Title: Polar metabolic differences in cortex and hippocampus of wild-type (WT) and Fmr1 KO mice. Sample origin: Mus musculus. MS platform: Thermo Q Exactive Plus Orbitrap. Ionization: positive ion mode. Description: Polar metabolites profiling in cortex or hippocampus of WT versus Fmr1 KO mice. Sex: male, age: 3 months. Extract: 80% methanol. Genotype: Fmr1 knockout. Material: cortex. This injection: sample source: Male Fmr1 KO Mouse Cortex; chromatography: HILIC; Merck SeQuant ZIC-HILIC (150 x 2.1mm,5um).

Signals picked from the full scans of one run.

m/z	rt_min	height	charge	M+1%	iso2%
988.997	11.34	9.6e5	-	-	-
884.578	11.34	9.3e5	-	-	-
464.081	11.36	2.1e6	1	17	-
821.924	11.51	7.4e5	-	-	-
792.533	11.53	8.4e5	-	-	-
739.832	11.53	8.1e5	-	-	-
765.412	11.53	8.1e5	-	-	-
765.378	11.53	7.8e5	-	-	-
739.899	11.53	7.5e5	-	-	-
765.240	11.53	7.1e5	-	-	-
716.096	11.56	1.0e6	-	-	-
693.655	11.56	9.5e5	-	-	-
765.274	11.56	8.4e5	-	-	-
739.799	11.56	7.9e5	-	-	-
693.687	11.56	7.4e5	-	-	-
739.765	11.58	1.0e6	-	-	-
739.865	11.58	1.0e6	-	-	-
693.750	11.58	9.6e5	-	-	-
672.728	11.58	6.8e5	-	-	-
715.935	11.58	6.5e5	-	-	-
716.031	11.60	9.7e5	-	-	-
716.064	11.60	7.5e5	-	-	-
116.071	11.60	7.4e5	-	-	-
715.966	11.60	7.2e5	-	-	-
739.732	11.60	7.0e5	-	-	-
765.308	11.63	6.5e5	-	-	-
715.999	11.65	9.3e5	-	-	-
739.932	11.65	7.5e5	-	-	-
765.343	11.65	7.2e5	-	-	-
341.003	11.68	8.1e5	-	-	-
157.079	11.82	2.1e6	-	-	-
104.107	11.82	1.6e6	-	-	-
185.111	11.82	8.8e5	-	-	-
215.154	11.82	6.5e5	-	-	-
144.102	11.85	2.1e6	1	9	-
161.128	11.92	5.7e6	1	8	-
523.998	12.02	8.6e5	1	13	-
130.086	12.38	3.8e6	-	-	-
118.086	12.57	5.6e6	-	-	-
147.113	12.60	2.3e7	1	7	1
246.181	12.60	7.8e6	1	12	-
84.081	12.60	7.3e6	1	6	-
169.095	12.60	8.8e5	-	-	-
129.102	12.60	8.1e5	-	-	-
344.059	12.60	7.6e5	1	14	-
191.103	12.60	7.3e5	-	-	-
130.086	12.62	1.5e7	1	7	-
322.077	12.62	1.8e6	1	14	-
215.154	12.74	7.9e5	-	-	-
175.119	12.91	1.5e7	-	-	-
175.119	13.01	3.4e7	-	-	-
137.071	13.08	3.2e6	1	8	-
175.119	13.11	5.2e7	-	-	-
158.092	13.13	9.3e5	-	-	-
175.119	13.23	5.9e7	1	7	-
118.086	13.23	5.6e6	-	-	-
130.098	13.23	8.0e5	-	-	-
116.071	13.23	7.1e5	-	-	-
176.116	13.25	8.7e5	-	-	-
988.525	13.30	6.5e5	-	-	-
88.076	13.49	3.5e6	-	-	-
118.086	13.54	6.0e6	-	-	-
189.135	13.71	1.1e6	1	10	-
88.076	13.74	3.5e6	-	-	-
118.087	13.83	5.9e6	-	-	-
183.078	13.96	2.5e6	-	-	-
119.086	14.44	7.5e5	-	-	-
183.078	14.47	2.4e6	-	-	-
119.086	14.69	7.2e5	-	-	-
119.086	14.78	7.0e5	-	-	-
118.086	14.81	6.1e6	-	-	-
88.076	14.88	3.9e6	-	-	-
119.086	14.91	7.8e5	-	-	-
74.097	14.95	4.3e6	-	-	-
113.108	15.03	2.3e6	-	-	-
113.108	15.25	2.2e6	-	-	-
118.086	15.39	6.8e6	-	-	-
104.107	15.39	3.7e6	-	-	-
123.055	15.42	2.9e6	-	-	-
119.086	15.42	7.8e5	-	-	-
118.086	15.78	7.0e6	-	-	-
88.076	15.78	4.0e6	-	-	-
74.097	15.93	4.8e6	-	-	-
132.077	15.93	3.4e6	-	-	-
123.055	15.93	3.0e6	-	-	-
132.077	16.05	2.0e6	-	-	-
119.086	16.17	7.4e5	-	-	-
